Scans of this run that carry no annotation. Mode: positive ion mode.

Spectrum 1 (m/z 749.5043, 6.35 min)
437.1923 100
605.5608 27
438.1966 16
606.5425 14
458.3289 13
403.3334 12
288.1965 11
317.0955 11
347.3342 10
351.9544 10
116.0327 10
529.1569 10
662.0045 9
661.3141 9
244.1316 9
282.3078 8
604.3901 8
168.0361 8
704.4662 8
575.6193 8
343.6577 8
459.3291 8
462.7588 8
520.8356 8
574.7707 8
310.3145 8
439.1937 8
527.1879 8
570.2806 7
668.9015 7
320.8943 7
505.9186 7
95.0194 7
301.2077 7
335.2982 7
468.9242 7

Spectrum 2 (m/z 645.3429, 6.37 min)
335.3018 100
645.3430 65
475.2114 38
336.3055 27
315.1039 25
353.2303 21
97.9994 18
329.1908 18
336.1339 16
183.1018 16
213.0895 15
292.9778 15
317.1804 15
228.1306 14
360.2217 14
221.1323 14
334.6703 13
103.1242 13
333.1151 13
333.2935 13
325.3322 13
288.9664 12
438.1849 12
272.0651 12
321.2933 12
184.0711 11
496.2316 11
277.1247 11
335.7331 11
402.2203 11
560.9578 11
133.0812 11
367.1781 11
428.9341 11
450.9557 11
528.8094 11

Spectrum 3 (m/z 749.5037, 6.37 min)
437.1912 100
438.1915 28
184.0708 26
335.3024 19
458.3249 17
86.1044 17
98.1018 15
372.8871 15
614.6421 15
630.2742 15
97.1120 15
366.1466 14
577.3231 14
148.0197 13
606.5435 13
132.9918 12
335.2197 12
732.4702 12
457.2929 12
513.0617 12
729.4981 12
111.1180 12
392.6855 12
167.0197 11
418.9964 11
439.2015 11
204.0838 11
519.1356 11
156.9589 10
290.8347 10
545.8814 10
393.2529 10
239.0859 10
681.2816 10
266.1530 10
460.8621 10

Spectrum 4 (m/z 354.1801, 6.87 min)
336.3239 100
245.1080 18
153.1262 17
294.2826 14
131.0845 12
289.2607 12
337.3255 11
227.0871 11
197.0043 11
265.1812 11
352.3612 11
204.0300 10
135.1170 10
171.8611 10
331.2139 10
182.9698 10
221.0290 10
165.1727 9
352.3260 9
85.0306 9
116.9833 9
133.0973 9
148.0609 9
241.0233 9
261.0699 9
171.0464 9
319.1236 9
142.9774 8
158.0717 8
317.0921 8
213.1448 8
337.3780 8
339.2757 8
205.1930 8
285.1373 8
269.1028 8

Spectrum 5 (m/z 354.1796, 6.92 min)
336.3247 100
337.3307 31
247.2436 10
96.0901 9
182.1138 8
97.1016 8
200.1229 7
265.2483 6
191.1719 5
282.2809 5
85.0433 5
313.1747 5
168.1442 4
248.2409 4
181.0574 4
109.1002 4
243.0633 4
264.1137 4
165.0550 4
167.1430 4
245.0988 4
224.1332 4
193.1504 4
286.2323 4
191.9643 4
233.0993 4
111.1138 4
123.1227 4
143.0248 3
335.8021 3
139.1079 3
143.1413 3
315.1549 3
335.3069 3
114.9495 3
154.1696 3

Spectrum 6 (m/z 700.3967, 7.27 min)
700.3967 100
407.2771 86
315.1040 63
553.3367 45
503.2458 42
408.2793 21
554.3397 16
333.1126 8
211.1300 8
316.1095 8
504.2498 6
357.1842 6
555.3409 6
184.0734 4
391.1605 4
129.0542 4
171.1349 4
153.0563 4
130.0557 4
154.1279 4
153.1236 4
171.0641 4
187.0527 4
409.2863 3
505.2481 3
334.1146 3
101.8726 3
169.0479 3
227.8488 3
149.0714 3
432.3174 3
168.0502 3
257.1026 3
212.1344 3
358.1942 3
149.0472 3

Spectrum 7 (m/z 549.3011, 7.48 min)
379.1703 100
233.1150 28
104.9944 15
380.1777 13
351.1413 9
149.0180 9
270.1183 8
178.0666 7
312.2300 7
408.1874 7
119.0870 7
381.1743 7
428.3754 7
215.1040 6
267.1112 6
347.2349 6
383.1297 6
148.1120 6
227.0994 6
161.1106 6
165.1423 6
137.1295 6
378.3123 5
379.2256 5
379.1208 5
414.2946 5
547.3885 5
382.0244 5
487.2786 5
228.2152 5
305.3660 5
361.1777 5
145.1057 5
258.2835 5
276.1335 5
397.3048 5

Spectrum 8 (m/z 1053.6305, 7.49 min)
549.2983 100
550.3030 22
379.1692 12
194.0111 11
546.3493 10
782.5590 9
562.2922 8
551.3875 8
547.3702 8
1049.5415 8
778.5825 7
982.0577 7
493.1775 7
766.4495 7
785.5703 7
1050.6560 7
528.1754 7
547.2769 7
901.5735 7
457.9913 7
808.5684 7
350.2678 6
527.3077 6
709.2930 6
136.0562 6
252.1545 6
380.1666 6
551.3053 6
666.2117 6
1049.6317 6
490.0746 6
663.4183 6
668.2553 6
759.5529 6
890.0483 5
903.5085 5

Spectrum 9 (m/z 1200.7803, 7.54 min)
387.3091 100
701.4083 66
359.2796 45
388.3125 29
293.1219 28
275.1097 23
527.3135 22
199.1684 16
189.1478 15
171.1364 15
369.2990 14
522.3669 14
294.1279 14
370.2998 13
697.4481 12
702.4003 12
696.4474 12
217.1841 11
181.1596 11
213.0782 11
204.0897 10
679.4242 10
524.3726 9
361.2805 9
533.3665 9
497.3462 9
528.3206 9
523.3555 8
701.5438 8
680.4298 8
129.0542 7
97.0631 7
153.1291 7
360.2794 7
242.8508 6
257.0866 6

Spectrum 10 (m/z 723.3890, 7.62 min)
525.2275 100
723.3889 57
184.0747 43
553.2560 37
527.2307 29
526.2289 22
379.1631 19
605.5645 19
712.3505 16
244.1413 15
617.1788 14
241.1192 14
431.3879 14
242.2874 13
423.3213 13
135.1140 13
183.9312 13
325.1535 13
441.2452 13
461.3366 13
115.0862 12
251.0486 12
261.0798 12
425.2334 12
296.3017 12
377.0527 12
378.7646 12
271.1188 11
530.2237 11
571.3168 11
215.1055 10
339.1039 10
398.1687 10
346.2352 10
347.2272 10
578.5714 10

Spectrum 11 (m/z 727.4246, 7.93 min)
727.4228 100
581.3638 16
435.3088 15
181.1614 13
531.2741 13
436.3061 8
576.3316 8
184.0742 8
198.1531 8
376.3175 8
315.1033 7
233.1243 7
84.8805 6
239.1600 6
200.1730 6
171.1377 6
265.1591 6
478.9957 6
176.0590 6
415.2097 6
183.0643 6
199.1609 6
119.0805 5
329.1232 5
361.1363 5
166.0684 5
320.0695 5
386.2185 5
240.0865 5
148.0661 5
199.0916 5
317.1175 5
526.2449 5
186.0782 5
153.0540 5
179.1439 5

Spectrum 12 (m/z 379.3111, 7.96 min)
379.3106 100
182.0842 12
195.0952 10
343.2254 9
251.1516 9
204.1439 9
103.1204 8
184.0728 8
79.0556 8
82.0637 8
157.0340 7
175.1501 7
351.2804 7
352.9665 7
95.0875 7
236.1050 7
273.2210 7
337.1996 7
356.1668 7
258.8332 6
232.1055 6
239.0649 6
136.1165 6
165.1269 6
171.1142 6
264.2631 6
203.1454 6
312.3178 5
363.3077 5
183.1045 5
267.1306 5
364.2024 5
377.3578 5
176.1591 5
185.0734 4
196.0849 4

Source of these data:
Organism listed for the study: Homo sapiens
Acquired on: maXis
Preparation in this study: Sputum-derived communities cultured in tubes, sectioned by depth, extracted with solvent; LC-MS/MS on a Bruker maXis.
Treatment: untreated
Material: sputum culture section
Title: 3D WinCF Tubes
Tags: cystic fibrosis
Accession: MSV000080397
